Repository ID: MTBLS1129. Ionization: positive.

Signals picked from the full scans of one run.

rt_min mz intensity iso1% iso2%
11.01 336.907 4.3e3 - -
11.02 155.988 5.4e3 - -
11.03 277.860 4.6e3 - -
11.04 142.080 1.1e4 - -
11.05 219.896 6.2e3 - -
11.07 218.151 8.8e3 - -
11.07 248.897 5.5e3 - -
11.09 261.898 4.6e3 - -
11.10 97.968 1.9e4 - -
11.10 276.899 7.5e3 - -
11.11 305.900 5.4e3 - -
11.13 142.971 1.3e4 - -
11.13 276.895 7.1e3 - -
11.13 248.900 5.1e3 - -
11.13 218.974 6.2e3 - -
11.14 279.089 5.7e3 - -
11.14 279.092 6.1e3 20 -
11.16 355.038 4.7e3 - -
11.18 219.896 5.8e3 - -
11.19 276.899 6.2e3 - -
11.19 261.895 4.3e3 - -
11.19 219.899 5.9e3 - -
11.19 259.892 5.6e3 - -
11.20 255.942 9.6e3 - -
11.23 259.895 5.5e3 - -
11.23 248.897 4.3e3 - -
11.24 279.089 5.3e3 26 -
11.26 218.974 5.4e3 - -
11.26 276.895 5.2e3 - -
11.27 142.967 1.1e4 - -
11.27 248.897 4.5e3 - -
11.28 219.896 5.8e3 - -
11.28 261.898 4.3e3 - -
11.31 290.941 4.1e3 - -
11.32 232.927 4.5e3 - -
11.37 260.925 4.1e3 - -
11.39 220.023 4.2e3 - -
11.40 232.930 4.6e3 - -
11.42 219.896 5.0e3 - -
11.45 219.899 4.7e3 - -
11.45 279.092 5.2e3 27 -
11.46 273.951 1.3e4 - -
11.47 255.942 9.2e3 - -
11.48 290.944 5.1e3 - -
11.50 88.952 2.6e4 - -
11.50 77.037 1.9e4 - -
11.50 198.939 1.7e4 - -
11.50 299.045 1.3e4 - -
11.50 100.111 1.1e4 - -
11.50 350.834 1.1e4 - -
11.50 231.907 1.1e4 - -
11.50 220.874 9.5e3 - -
11.50 280.093 6.4e3 - -
11.50 317.051 4.1e3 - -
11.51 237.074 4.9e3 - -
11.53 279.089 4.8e3 - -
11.56 255.938 7.8e3 - -
11.59 257.975 5.1e3 - -
11.60 220.023 4.6e3 - -
11.60 156.041 6.2e3 - -
11.62 257.979 4.4e3 - -
11.62 219.899 4.2e3 - -
11.65 237.074 4.3e3 - -
11.70 231.904 4.4e3 - -
11.72 220.023 4.9e3 - -
11.73 232.927 5.3e3 - -
11.74 279.089 4.8e3 - -
11.76 220.023 5.2e3 - -
11.76 279.092 5.2e3 - -
11.81 232.930 5.2e3 - -
11.85 220.023 5.1e3 - -
11.87 231.907 4.6e3 - -
11.88 257.975 5.9e3 - -
11.92 279.089 4.9e3 29 -
11.94 272.933 4.3e3 - -
